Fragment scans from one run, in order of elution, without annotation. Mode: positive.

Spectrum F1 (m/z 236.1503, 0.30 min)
{85.0142, 62}
{94.9981, 60}
{100.9928, 111}
{102.9828, 53}
{103.0265, 67}
{110.9765, 93}
{113.0097, 243}
{119.0034, 67}
{120.9939, 57}
{123.0043, 90}
{127.0015, 42}
{128.9881, 143}
{129.0406, 60}
{131.0206, 159}
{133.0162, 53}
{136.9247, 35}
{137.0141, 38}
{138.9722, 54}
{139.0260, 190}
{141.0021, 50}
{144.1029, 64}
{146.9988, 89}
{148.9857, 76}
{149.0316, 64}
{150.9815, 38}
{154.0104, 52}
{156.9799, 76}
{157.0353, 281}
{165.0079, 53}
{166.9989, 72}
{175.0456, 54}
{175.9954, 43}
{176.0450, 36}
{176.9040, 36}
{212.9228, 45}
{236.1505, 1000}

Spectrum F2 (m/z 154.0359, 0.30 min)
{82.0153, 40}
{85.0156, 85}
{88.9937, 43}
{92.0141, 37}
{94.9994, 29}
{98.9879, 35}
{100.9926, 85}
{101.0217, 41}
{104.0296, 25}
{107.0009, 37}
{109.0763, 40}
{110.0119, 53}
{110.0391, 45}
{110.0819, 24}
{110.9765, 1000}
{112.0067, 31}
{113.0099, 193}
{114.0109, 25}
{114.9706, 46}
{115.0079, 37}
{118.9215, 69}
{123.0061, 108}
{128.0216, 40}
{128.9878, 561}
{129.0256, 24}
{130.0192, 30}
{131.0199, 224}
{136.0154, 25}
{136.9319, 25}
{146.9976, 259}
{149.0281, 67}

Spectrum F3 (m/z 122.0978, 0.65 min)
{77.0403, 598}
{79.0562, 438}
{95.0510, 218}
{96.0548, 24}
{103.0560, 719}
{104.0595, 125}
{105.0458, 341}
{105.0711, 1000}
{106.0527, 30}
{106.0746, 152}

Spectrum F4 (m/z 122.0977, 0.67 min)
{77.0399, 570}
{78.0445, 34}
{79.0555, 461}
{80.0590, 36}
{95.0501, 92}
{96.0547, 24}
{103.0556, 685}
{104.0593, 131}
{105.0468, 413}
{105.0714, 1000}
{106.0487, 21}
{106.0748, 125}

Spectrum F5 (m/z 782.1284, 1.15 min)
{144.0819, 1000}
{145.0849, 98}
{161.1084, 208}
{162.1114, 13}
{622.0313, 206}
{623.0336, 38}

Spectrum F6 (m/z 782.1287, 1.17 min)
{143.0724, 11}
{144.0820, 1000}
{145.0850, 118}
{146.0893, 11}
{161.1077, 287}
{162.1124, 24}
{622.0308, 208}
{623.0288, 24}

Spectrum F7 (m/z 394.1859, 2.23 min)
{86.0984, 204}
{114.1035, 410}
{131.1283, 58}
{132.1267, 37}
{149.9960, 75}
{156.1146, 113}
{168.0061, 263}
{170.0037, 73}
{180.0066, 72}
{182.0005, 31}
{202.1916, 70}
{218.0625, 49}
{227.1887, 82}
{236.0699, 674}
{237.0694, 64}
{238.0656, 187}
{244.2139, 1000}
{245.2177, 89}
{300.2053, 50}
{330.2083, 31}
{358.2081, 33}
{394.1839, 564}

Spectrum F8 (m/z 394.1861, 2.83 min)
{86.0980, 85}
{97.0773, 27}
{112.0762, 13}
{114.1039, 299}
{115.1063, 15}
{122.0014, 60}
{123.9977, 15}
{131.1300, 34}
{141.1151, 17}
{149.9965, 52}
{151.9924, 17}
{156.1143, 117}
{157.1173, 11}
{162.0686, 35}
{168.0067, 172}
{170.0042, 61}
{180.0065, 24}
{185.1658, 35}
{190.0637, 95}
{191.0673, 12}
{192.0609, 26}
{202.1926, 48}
{210.1603, 12}
{218.0586, 21}
{227.1875, 100}
{228.1892, 11}
{236.0697, 382}
{237.0720, 39}
{238.0668, 105}
{244.2141, 1000}
{245.2170, 111}
{320.1870, 30}
{335.1375, 31}
{348.1810, 33}
{352.1653, 13}
{394.1857, 330}

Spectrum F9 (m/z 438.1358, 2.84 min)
{86.0979, 80}
{114.1054, 165}
{131.1320, 50}
{154.0871, 52}
{156.1134, 69}
{165.9536, 41}
{167.9474, 47}
{202.1990, 73}
{208.0148, 57}
{211.9567, 73}
{227.1900, 80}
{234.0188, 48}
{244.2144, 1000}
{245.2160, 85}
{266.1931, 48}
{280.0197, 265}
{281.0198, 61}
{282.0160, 278}
{364.1372, 52}
{366.1284, 45}
{394.1191, 40}
{438.1366, 135}

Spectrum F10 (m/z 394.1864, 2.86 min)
{86.0981, 144}
{97.0773, 39}
{114.1038, 349}
{115.1073, 16}
{122.0015, 81}
{123.9987, 18}
{131.1316, 49}
{141.1146, 20}
{149.9965, 78}
{151.9925, 12}
{156.1139, 143}
{162.0691, 62}
{168.0072, 198}
{170.0038, 52}
{180.0061, 80}
{184.1819, 21}
{185.1651, 40}
{190.0643, 118}
{191.0682, 16}
{192.0624, 34}
{202.1938, 64}
{210.1625, 19}
{218.0591, 20}
{227.1869, 137}
{228.1904, 20}
{236.0696, 498}
{237.0726, 47}
{238.0664, 136}
{244.2144, 1000}
{245.2173, 122}
{320.1894, 36}
{335.1363, 36}
{337.1391, 12}
{348.1772, 30}
{352.1641, 17}
{394.1859, 360}

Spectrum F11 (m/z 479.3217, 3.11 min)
{89.0607, 36}
{133.0870, 38}
{177.1137, 15}
{251.1240, 17}
{477.3137, 13}
{479.3218, 1000}

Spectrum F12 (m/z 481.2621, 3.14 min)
{479.3184, 214}
{481.2624, 1000}

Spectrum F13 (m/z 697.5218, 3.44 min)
{227.1796, 60}
{228.1621, 58}
{344.3140, 50}
{435.3321, 55}
{453.3455, 100}
{454.3481, 68}
{697.5244, 1000}

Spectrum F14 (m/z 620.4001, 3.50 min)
{125.9919, 33}
{267.9419, 19}
{269.9377, 40}
{274.9351, 34}
{289.9457, 55}
{290.0088, 22}
{290.9277, 29}
{291.9401, 30}
{309.9522, 22}
{329.9605, 29}
{331.9549, 120}
{349.9679, 23}
{351.9629, 69}
{352.9447, 23}
{353.9601, 38}
{354.9500, 29}
{373.9641, 34}
{391.9751, 35}
{393.9719, 196}
{395.9689, 37}
{411.9800, 19}
{413.9764, 125}
{415.9751, 96}
{416.9644, 26}
{435.9814, 25}
{455.9875, 149}
{457.9864, 48}
{475.9954, 230}
{477.9917, 372}
{478.9916, 36}
{496.0004, 24}
{540.0078, 1000}
{541.0071, 120}
{558.0162, 291}
{559.0229, 38}
{620.3995, 424}

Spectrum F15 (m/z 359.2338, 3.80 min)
{98.0977, 15}
{166.1600, 25}
{187.1009, 24}
{196.1069, 22}
{224.1548, 29}
{228.1401, 66}
{236.1378, 17}
{237.1455, 97}
{239.1397, 16}
{246.1500, 47}
{259.1456, 17}
{278.1840, 29}
{279.1757, 18}
{287.1902, 28}
{291.1019, 18}
{292.2357, 22}
{300.1838, 15}
{300.6939, 20}
{308.1259, 16}
{309.7068, 24}
{310.2115, 23}
{314.7057, 19}
{318.7112, 21}
{323.2100, 59}
{323.7163, 52}
{327.7176, 16}
{332.2177, 111}
{332.7197, 59}
{341.2233, 275}
{341.7247, 93}
{342.2261, 29}
{350.2283, 555}
{350.7297, 182}
{351.2303, 81}
{356.1744, 15}
{359.2335, 1000}

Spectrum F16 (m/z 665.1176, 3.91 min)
{197.0801, 32}
{311.0831, 43}
{333.0660, 419}
{334.0645, 69}
{352.1779, 41}
{353.1570, 75}
{355.0461, 1000}
{355.1784, 47}
{356.0538, 106}
{357.0509, 74}
{357.1834, 63}
{385.0466, 60}
{496.9853, 32}
{645.1046, 32}
{647.1146, 40}

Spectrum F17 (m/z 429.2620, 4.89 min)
{179.1113, 24}
{429.2618, 1000}

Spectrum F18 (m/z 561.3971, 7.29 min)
{80.9490, 49}
{153.0522, 58}
{164.9189, 56}
{223.0944, 68}
{237.1091, 57}
{561.4003, 1000}

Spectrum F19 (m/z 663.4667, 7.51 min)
{135.0059, 44}
{137.0580, 87}
{179.1043, 86}
{198.8667, 65}
{200.8605, 58}
{249.1078, 67}
{254.8277, 55}
{256.8226, 66}
{663.4644, 1000}

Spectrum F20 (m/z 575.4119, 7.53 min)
{95.0515, 13}
{123.0440, 32}
{123.0819, 16}
{195.1002, 13}
{209.0794, 19}
{256.8249, 12}
{575.4127, 1000}

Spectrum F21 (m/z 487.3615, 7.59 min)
{80.9507, 27}
{101.0632, 13}
{135.0056, 11}
{138.9075, 24}
{193.0840, 9}
{196.8701, 18}
{197.0776, 22}
{209.0795, 13}
{263.0472, 83}
{264.0493, 17}
{319.1103, 99}
{320.1129, 17}
{375.1736, 163}
{376.1762, 53}
{431.2342, 17}
{432.2339, 18}
{487.3612, 1000}

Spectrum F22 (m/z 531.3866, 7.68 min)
{139.0827, 58}
{209.0812, 74}
{279.1249, 51}
{327.1435, 58}
{529.3430, 60}
{531.3862, 1000}

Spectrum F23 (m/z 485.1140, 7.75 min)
{80.9491, 102}
{99.0456, 44}
{109.1009, 38}
{123.0811, 41}
{149.0555, 42}
{163.0751, 38}
{177.0962, 43}
{179.0723, 81}
{196.8656, 44}
{207.1397, 38}
{221.1139, 37}
{225.0526, 40}
{237.1120, 62}
{311.1506, 44}
{311.2906, 46}
{483.2629, 62}
{485.1129, 1000}

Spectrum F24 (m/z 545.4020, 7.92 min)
{123.0425, 26}
{125.0596, 16}
{138.9075, 22}
{196.8635, 18}
{198.8649, 37}
{208.8972, 19}
{237.1127, 19}
{311.1436, 19}
{545.4017, 1000}

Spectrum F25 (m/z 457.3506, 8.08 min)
{123.0461, 23}
{137.0565, 50}
{140.9077, 27}
{193.0833, 29}
{457.3498, 1000}

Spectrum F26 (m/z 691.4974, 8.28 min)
{80.9503, 13}
{123.0456, 15}
{135.0032, 13}
{150.1060, 13}
{184.0733, 52}
{197.0822, 16}
{209.0739, 14}
{216.9265, 30}
{256.8217, 17}
{267.1205, 14}
{285.1255, 13}
{295.1504, 14}
{309.0916, 14}
{311.1470, 35}
{339.1378, 13}
{443.2311, 14}
{691.4977, 1000}

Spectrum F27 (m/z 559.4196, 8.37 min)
{80.9490, 9}
{90.9781, 10}
{122.0347, 13}
{123.0427, 22}
{137.0600, 10}
{165.0521, 9}
{179.1055, 10}
{195.1011, 10}
{197.0777, 25}
{209.0782, 11}
{223.0982, 18}
{237.1095, 16}
{241.0864, 9}
{249.1084, 14}
{251.1284, 16}
{253.1078, 12}
{265.1031, 11}
{301.2099, 60}
{302.2113, 14}
{501.3851, 10}
{557.2538, 10}
{557.3212, 10}
{557.4197, 11}
{559.4203, 1000}

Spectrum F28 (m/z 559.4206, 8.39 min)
{80.9483, 116}
{121.0634, 67}
{123.0409, 86}
{123.0827, 56}
{165.0901, 66}
{181.0855, 70}
{193.0887, 57}
{197.0806, 53}
{209.0750, 57}
{237.1146, 107}
{253.1098, 57}
{256.8194, 62}
{311.1469, 92}
{500.3612, 63}
{501.3995, 61}
{557.4103, 101}
{559.4211, 1000}

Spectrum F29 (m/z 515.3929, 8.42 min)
{80.9482, 61}
{123.0441, 123}
{123.1181, 49}
{137.0600, 51}
{164.0840, 86}
{179.0693, 58}
{179.1033, 81}
{184.8907, 70}
{196.8650, 65}
{221.0732, 47}
{237.1096, 63}
{251.1270, 58}
{253.1557, 45}
{256.2630, 108}
{257.2651, 69}
{283.2665, 133}
{284.2663, 56}
{291.1531, 53}
{459.3420, 59}
{512.5010, 46}
{513.5049, 52}
{515.3921, 1000}

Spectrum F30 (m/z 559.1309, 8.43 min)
{123.0421, 26}
{137.0576, 17}
{179.0670, 19}
{181.0835, 10}
{193.0829, 16}
{195.0992, 12}
{196.8654, 19}
{197.0794, 13}
{203.1043, 11}
{209.0748, 12}
{225.0655, 11}
{226.9499, 11}
{235.1346, 11}
{254.8266, 15}
{267.1211, 15}
{285.0061, 10}
{301.0578, 12}
{311.1527, 12}
{357.0636, 23}
{556.3950, 11}
{559.1294, 1000}

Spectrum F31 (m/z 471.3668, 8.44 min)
{123.0419, 55}
{137.0579, 56}
{175.0383, 61}
{181.0851, 77}
{183.0634, 57}
{207.1044, 68}
{209.0824, 61}
{471.3653, 1000}

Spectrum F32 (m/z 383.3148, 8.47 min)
{113.0602, 59}
{121.0656, 135}
{121.1011, 47}
{123.0419, 72}
{129.0485, 59}
{135.1183, 43}
{152.0834, 47}
{209.0798, 68}
{381.1907, 48}
{381.3331, 57}
{383.3147, 1000}

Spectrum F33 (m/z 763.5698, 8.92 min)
{123.0446, 72}
{137.0589, 51}
{146.9823, 112}
{165.1675, 48}
{181.0845, 78}
{184.0716, 67}
{195.0976, 56}
{206.8932, 53}
{209.0790, 77}
{226.9537, 83}
{235.1334, 104}
{237.1081, 102}
{239.1251, 43}
{251.1220, 48}
{254.8241, 48}
{267.1257, 52}
{293.1393, 49}
{295.1495, 78}
{311.1493, 52}
{387.2107, 41}
{437.1914, 47}
{481.2387, 54}
{502.2467, 46}
{580.5066, 1000}
{581.5067, 472}
{582.5081, 52}
{647.2952, 46}
{704.4986, 751}
{704.6144, 183}
{705.5101, 306}
{705.6184, 56}
{761.4026, 90}
{761.5167, 64}
{763.5746, 459}

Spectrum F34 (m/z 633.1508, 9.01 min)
{123.0431, 20}
{128.9510, 6}
{137.0590, 9}
{158.9673, 6}
{191.0264, 6}
{193.0836, 11}
{196.8687, 6}
{197.0794, 14}
{209.0811, 7}
{211.1043, 7}
{223.0630, 13}
{225.0643, 25}
{226.0594, 7}
{237.1146, 10}
{253.1033, 10}
{271.1178, 7}
{281.0562, 6}
{281.1429, 7}
{283.1147, 10}
{285.0092, 8}
{287.0067, 9}
{291.1551, 6}
{295.1536, 9}
{299.0636, 11}
{301.0564, 6}
{311.1502, 7}
{355.0684, 10}
{356.0735, 9}
{357.0683, 28}
{358.0680, 11}
{373.1011, 6}
{571.4266, 6}
{630.4526, 6}
{631.4474, 13}
{631.5116, 6}
{633.1496, 1000}

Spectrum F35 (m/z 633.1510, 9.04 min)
{123.0422, 68}
{137.0591, 42}
{163.0771, 25}
{179.1097, 26}
{181.0834, 26}
{184.8901, 25}
{195.0994, 35}
{196.8708, 24}
{197.0758, 54}
{209.0815, 30}
{237.1077, 68}
{253.1028, 26}
{267.1185, 35}
{295.1580, 24}
{300.8091, 27}
{302.7983, 25}
{311.1416, 26}
{327.1402, 32}
{357.0677, 41}
{362.2072, 25}
{363.2477, 25}
{377.1964, 28}
{389.3005, 29}
{443.3545, 26}
{543.4340, 24}
{571.4747, 30}
{630.4923, 24}
{631.4924, 38}
{633.1485, 1000}

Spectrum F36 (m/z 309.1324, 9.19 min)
{80.9501, 505}
{83.0868, 458}
{88.0795, 281}
{102.0921, 380}
{121.0614, 317}
{137.1005, 281}
{179.0679, 768}
{181.0838, 524}
{184.8857, 299}
{193.0890, 310}
{207.1013, 354}
{237.1079, 602}
{249.1101, 746}
{251.0926, 465}
{251.1268, 424}
{307.1542, 1000}

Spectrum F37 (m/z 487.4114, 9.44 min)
{90.9778, 56}
{123.0422, 282}
{137.0579, 56}
{179.1054, 76}
{181.0851, 145}
{184.8907, 90}
{185.0643, 44}
{197.0786, 114}
{207.1010, 85}
{209.0803, 104}
{211.0934, 55}
{216.9240, 50}
{239.0889, 64}
{254.8217, 56}
{259.1342, 48}
{283.1166, 97}
{297.1276, 43}
{427.3173, 43}
{485.2683, 49}
{485.3967, 268}
{487.4117, 1000}

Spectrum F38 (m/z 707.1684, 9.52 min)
{123.0424, 45}
{149.0505, 10}
{151.0785, 12}
{163.0754, 10}
{177.0892, 12}
{181.0827, 15}
{184.0735, 18}
{193.0842, 26}
{197.0767, 10}
{206.8925, 16}
{209.0762, 20}
{211.0932, 13}
{212.0936, 9}
{216.9244, 15}
{235.0962, 10}
{237.1134, 24}
{239.0918, 10}
{249.1121, 13}
{256.8166, 10}
{263.1282, 14}
{267.1208, 21}
{287.0056, 10}
{295.1554, 18}
{299.0623, 11}
{323.1470, 13}
{339.1406, 10}
{341.0223, 10}
{345.1541, 10}
{351.1783, 20}
{355.0705, 10}
{357.0679, 12}
{704.4167, 17}
{704.6222, 16}
{705.3602, 11}
{705.6246, 10}
{707.1689, 1000}

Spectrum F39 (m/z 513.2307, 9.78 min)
{123.0432, 611}
{125.0201, 182}
{132.9892, 134}
{137.0583, 377}
{162.9992, 168}
{177.0914, 196}
{179.0686, 161}
{181.0844, 589}
{183.0632, 133}
{184.8916, 401}
{193.0854, 249}
{195.0982, 196}
{197.0800, 323}
{209.0778, 456}
{221.1207, 193}
{223.0966, 261}
{235.1316, 145}
{237.1121, 461}
{242.8472, 221}
{251.0917, 204}
{251.1263, 221}
{253.1099, 163}
{253.1420, 137}
{255.1175, 192}
{256.2649, 759}
{257.2666, 180}
{265.1045, 261}
{267.1204, 571}
{283.2640, 1000}
{293.1360, 141}
{311.1484, 145}
{323.1472, 133}
{325.1610, 196}
{351.1736, 144}
{511.2738, 299}
{513.2238, 151}

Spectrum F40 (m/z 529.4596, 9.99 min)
{80.9495, 45}
{121.0638, 15}
{123.0426, 99}
{123.0830, 18}
{138.0657, 21}
{165.0531, 24}
{179.0651, 23}
{181.0520, 15}
{181.0826, 47}
{193.0824, 36}
{195.0983, 39}
{197.0812, 45}
{198.8631, 18}
{206.8915, 13}
{209.0786, 59}
{210.0839, 14}
{211.0936, 24}
{216.9268, 14}
{221.1205, 19}
{223.0964, 16}
{225.0760, 21}
{237.1113, 25}
{239.0910, 23}
{251.1244, 22}
{253.1066, 22}
{267.1238, 33}
{283.1166, 32}
{291.1592, 18}
{295.1144, 23}
{297.1310, 16}
{337.1669, 15}
{353.1639, 14}
{526.2758, 15}
{527.2820, 27}
{527.4433, 107}
{529.4600, 1000}

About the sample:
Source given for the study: fish gut microbiome
Mass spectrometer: maXis
Material: gut microbiome culture with seaweed
Method: maXis LC-MS/MS
Study: Seaweed Digestion Cultures
Tags: fish, seaweed, metabolomics
Repository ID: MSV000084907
